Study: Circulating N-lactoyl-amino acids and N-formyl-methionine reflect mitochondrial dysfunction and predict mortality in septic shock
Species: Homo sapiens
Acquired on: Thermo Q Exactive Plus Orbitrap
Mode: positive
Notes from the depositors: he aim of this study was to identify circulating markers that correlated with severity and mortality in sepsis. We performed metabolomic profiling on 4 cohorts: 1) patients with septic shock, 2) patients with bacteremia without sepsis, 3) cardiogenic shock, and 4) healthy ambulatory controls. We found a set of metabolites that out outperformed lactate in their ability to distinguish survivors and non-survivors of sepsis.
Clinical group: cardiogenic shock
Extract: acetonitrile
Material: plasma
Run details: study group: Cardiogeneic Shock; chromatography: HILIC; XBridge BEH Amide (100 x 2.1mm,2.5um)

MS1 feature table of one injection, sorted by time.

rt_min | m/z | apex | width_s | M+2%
3.85 | 162.055 | 6.2e5 | 5 | -
3.85 | 299.139 | 4.7e5 | 12 | -
3.85 | 302.196 | 2.2e5 | 15 | -
3.85 | 335.124 | 1.3e5 | 6 | -
3.85 | 118.065 | 1.3e5 | 6 | -
3.85 | 316.087 | 1.2e5 | 7 | -
3.85 | 408.180 | 1.2e5 | 10 | -
3.85 | 269.139 | 1.2e5 | 5 | -
3.85 | 221.092 | 1.1e5 | 9 | -
3.85 | 212.113 | 1.0e5 | 6 | -
3.85 | 180.087 | 8.9e4 | 14 | -
3.85 | 201.051 | 6.6e4 | 9 | -
3.85 | 239.058 | 6.6e4 | 6 | -
3.85 | 450.176 | 5.9e4 | 7 | -
3.85 | 312.156 | 5.4e4 | 15 | -
3.85 | 290.106 | 4.8e4 | 10 | -
3.85 | 279.232 | 4.4e4 | 8 | -
3.85 | 720.019 | 4.3e4 | 31 | -
3.85 | 241.056 | 4.2e4 | 5 | -
3.85 | 139.025 | 3.7e4 | 5 | -
3.85 | 315.081 | 3.6e4 | 10 | -
3.85 | 154.086 | 3.6e4 | 30 | -
3.87 | 271.075 | 9.7e5 | 5 | -
3.87 | 80.948 | 9.1e5 | 13 | -
3.87 | 137.046 | 7.5e5 | 6 | -
3.87 | 337.143 | 3.4e5 | 11 | -
3.87 | 104.071 | 3.2e5 | 53 | -
3.87 | 206.118 | 2.8e5 | 8 | -
3.87 | 257.227 | 2.5e5 | 4 | -
3.87 | 300.057 | 2.0e5 | 5 | -
3.87 | 203.082 | 1.9e5 | 11 | -
3.87 | 488.298 | 1.7e5 | 10 | -
3.87 | 269.088 | 1.6e5 | 5 | -
3.87 | 89.035 | 1.5e5 | 11 | -
3.87 | 251.076 | 1.4e5 | 7 | -
3.87 | 360.069 | 1.3e5 | 5 | -
3.87 | 249.021 | 1.3e5 | 6 | -
3.87 | 170.081 | 1.1e5 | 9 | -
3.87 | 138.907 | 1.1e5 | 11 | -
3.87 | 298.115 | 1.1e5 | 5 | -
3.87 | 343.006 | 1.1e5 | 8 | -
3.87 | 256.821 | 1.0e5 | 13 | -
3.87 | 112.896 | 9.5e4 | 10 | -
3.87 | 98.919 | 8.8e4 | 11 | -
3.87 | 510.280 | 8.6e4 | 5 | -
3.87 | 173.129 | 8.4e4 | 6 | -
3.87 | 156.077 | 8.4e4 | 10 | -
3.87 | 254.824 | 8.1e4 | 13 | -
3.87 | 345.003 | 8.0e4 | 8 | -
3.87 | 314.779 | 7.2e4 | 13 | -
3.87 | 188.092 | 7.0e4 | 12 | -
3.87 | 718.023 | 6.4e4 | 9 | -
3.87 | 142.061 | 6.3e4 | 31 | -
3.87 | 200.859 | 5.9e4 | 13 | -
3.87 | 258.818 | 5.4e4 | 13 | -
3.87 | 250.988 | 5.3e4 | 7 | -
3.87 | 129.102 | 5.1e4 | 32 | -
3.87 | 222.076 | 5.0e4 | 6 | -
3.87 | 341.009 | 4.9e4 | 6 | -
3.87 | 316.776 | 4.8e4 | 10 | -
3.87 | 498.270 | 4.6e4 | 7 | -
3.87 | 716.026 | 4.6e4 | 8 | -
3.87 | 178.054 | 4.2e4 | 6 | -
3.87 | 97.065 | 4.0e4 | 31 | -
3.87 | 185.056 | 3.9e4 | 11 | -
3.87 | 312.782 | 3.7e4 | 9 | -
3.87 | 287.101 | 3.6e4 | 15 | -
3.87 | 346.132 | 3.6e4 | 11 | -
3.89 | 148.097 | 5.2e5 | 6 | -
3.89 | 82.945 | 3.6e5 | 13 | -
3.89 | 96.922 | 2.7e5 | 13 | -
3.89 | 75.055 | 2.4e5 | 76 | -
3.89 | 217.068 | 2.1e5 | 8 | -
3.89 | 162.058 | 1.9e5 | 9 | -
3.89 | 99.055 | 1.8e5 | 77 | -
3.89 | 198.862 | 1.3e5 | 11 | -
3.89 | 196.865 | 1.2e5 | 13 | -
3.89 | 206.150 | 8.4e4 | 4 | -
3.89 | 291.069 | 7.6e4 | 5 | -
3.89 | 140.904 | 7.5e4 | 11 | -
3.89 | 172.072 | 6.6e4 | 10 | -
3.89 | 272.795 | 5.3e4 | 11 | -
3.89 | 223.089 | 5.0e4 | 5 | -
3.89 | 347.961 | 4.8e4 | 5 | -
3.89 | 101.035 | 4.2e4 | 38 | -
3.91 | 263.103 | 4.7e5 | 6 | -
3.91 | 134.027 | 1.8e5 | 6 | -
3.91 | 145.032 | 1.1e5 | 9 | -
3.91 | 430.316 | 1.1e5 | 6 | -
3.91 | 88.022 | 6.7e4 | 9 | -
3.91 | 274.165 | 6.1e4 | 8 | -
3.91 | 630.385 | 5.6e4 | 4 | -
3.91 | 162.076 | 5.6e4 | 25 | -
3.91 | 291.119 | 4.4e4 | 8 | -
3.93 | 224.128 | 1.1e6 | 8 | -
3.93 | 212.082 | 5.3e5 | 5 | -
3.93 | 285.085 | 2.0e5 | 6 | -
3.93 | 313.101 | 1.1e5 | 9 | -
3.93 | 219.084 | 1.1e5 | 6 | -
3.93 | 356.134 | 9.2e4 | 5 | -
3.93 | 237.087 | 8.3e4 | 6 | -
3.93 | 317.056 | 6.8e4 | 21 | -
3.93 | 172.133 | 6.0e4 | 13 | -
3.93 | 223.108 | 4.6e4 | 5 | -
3.93 | 321.156 | 4.0e4 | 5 | -
3.93 | 257.100 | 4.0e4 | 8 | -
3.93 | 326.196 | 3.8e4 | 6 | -
3.93 | 352.916 | 3.7e4 | 5 | -
3.95 | 568.348 | 1.6e5 | 5 | -
3.95 | 174.998 | 1.3e5 | 16 | -
3.95 | 236.998 | 1.2e5 | 10 | -
3.95 | 294.957 | 6.0e4 | 6 | -
3.95 | 290.160 | 5.6e4 | 6 | -
3.95 | 300.181 | 4.0e4 | 9 | -
3.98 | 104.992 | 2.6e5 | 13 | -
3.98 | 158.027 | 7.5e4 | 5 | -
3.98 | 275.106 | 6.6e4 | 6 | -
3.98 | 136.048 | 4.9e4 | 11 | -
3.98 | 107.967 | 3.9e4 | 5 | -
3.98 | 238.071 | 3.8e4 | 5 | -
3.98 | 99.092 | 3.7e4 | 13 | -
4.00 | 160.133 | 7.6e5 | 7 | -
4.00 | 307.020 | 2.7e5 | 4 | -
4.00 | 251.128 | 1.7e5 | 6 | -
4.00 | 269.138 | 8.3e4 | 6 | -
4.00 | 97.040 | 5.4e4 | 42 | -
4.00 | 216.077 | 4.5e4 | 5 | -
4.00 | 128.954 | 4.4e4 | 5 | -
4.00 | 199.181 | 4.4e4 | 39 | -
4.02 | 73.076 | 1.6e5 | 7 | -
4.02 | 176.038 | 8.7e4 | 7 | -
4.02 | 189.087 | 5.6e4 | 5 | -
4.02 | 536.251 | 4.6e4 | 9 | -
4.02 | 290.196 | 3.8e4 | 5 | -
4.04 | 244.154 | 6.8e5 | 7 | -
4.04 | 475.133 | 6.4e5 | 8 | -
4.04 | 265.035 | 3.6e5 | 8 | -
4.04 | 190.098 | 2.2e5 | 11 | -
4.04 | 264.123 | 1.4e5 | 5 | -
4.04 | 491.106 | 7.7e4 | 5 | -
4.04 | 462.233 | 6.3e4 | 5 | -
4.04 | 92.037 | 5.5e4 | 7 | -
4.04 | 422.195 | 5.0e4 | 5 | -
4.04 | 138.066 | 4.6e4 | 25 | -
4.04 | 88.112 | 3.8e4 | 6 | -
4.04 | 87.055 | 3.6e4 | 37 | -
4.06 | 206.095 | 1.2e6 | 6 | -
4.06 | 130.065 | 1.2e6 | 7 | -
4.06 | 539.332 | 9.5e5 | 5 | -
4.06 | 170.060 | 8.4e5 | 7 | -
4.06 | 157.076 | 6.7e5 | 6 | -
4.06 | 503.261 | 5.3e5 | 6 | -
4.06 | 143.073 | 5.0e5 | 7 | -
4.06 | 701.204 | 4.7e5 | 7 | -
4.06 | 160.076 | 4.3e5 | 8 | -
4.06 | 498.306 | 4.1e5 | 6 | -
4.06 | 679.222 | 4.1e5 | 7 | -
4.06 | 189.068 | 3.6e5 | 6 | -
4.06 | 685.369 | 3.4e5 | 5 | -
4.06 | 219.076 | 3.2e5 | 5 | -
4.06 | 115.054 | 2.8e5 | 5 | -
4.06 | 467.152 | 2.6e5 | 8 | -
4.06 | 221.092 | 2.5e5 | 8 | -
4.06 | 338.150 | 2.4e5 | 6 | -
4.06 | 158.084 | 2.4e5 | 6 | -
4.06 | 481.279 | 2.2e5 | 5 | -
4.06 | 462.197 | 2.1e5 | 8 | -
4.06 | 201.065 | 2.0e5 | 4 | -
4.06 | 228.076 | 2.0e5 | 6 | -
4.06 | 380.256 | 1.9e5 | 19 | -
4.06 | 183.069 | 1.2e5 | 9 | -
4.06 | 360.131 | 1.1e5 | 9 | -
4.06 | 145.076 | 7.5e4 | 5 | -
4.06 | 89.071 | 6.4e4 | 52 | -
4.06 | 395.195 | 6.4e4 | 30 | -
4.06 | 96.044 | 6.1e4 | 6 | -
4.08 | 91.054 | 6.7e5 | 5 | -
4.08 | 117.057 | 4.6e5 | 6 | -
4.08 | 142.065 | 2.6e5 | 7 | -
4.08 | 74.024 | 2.3e5 | 8 | -
4.08 | 453.151 | 2.2e5 | 7 | -
4.08 | 296.149 | 2.1e5 | 12 | -
4.08 | 218.092 | 1.9e5 | 12 | -
4.08 | 519.235 | 1.7e5 | 6 | -
4.08 | 138.055 | 1.1e5 | 9 | -
4.08 | 79.053 | 1.1e5 | 5 | -
4.08 | 782.567 | 7.8e4 | 15 | -
4.08 | 334.137 | 7.5e4 | 14 | -
4.08 | 136.062 | 5.8e4 | 40 | -
4.08 | 382.271 | 4.2e4 | 12 | -
4.10 | 80.049 | 4.1e5 | 115 | -
4.10 | 646.359 | 2.4e5 | 6 | -
4.10 | 758.568 | 1.8e5 | 14 | -
4.10 | 307.144 | 1.8e5 | 7 | -
4.10 | 200.140 | 1.4e5 | 12 | -
4.10 | 244.050 | 1.2e5 | 10 | -
4.10 | 378.240 | 1.0e5 | 19 | -
4.10 | 188.083 | 9.7e4 | 12 | -
4.10 | 501.198 | 9.6e4 | 13 | -
4.10 | 128.107 | 9.1e4 | 9 | -
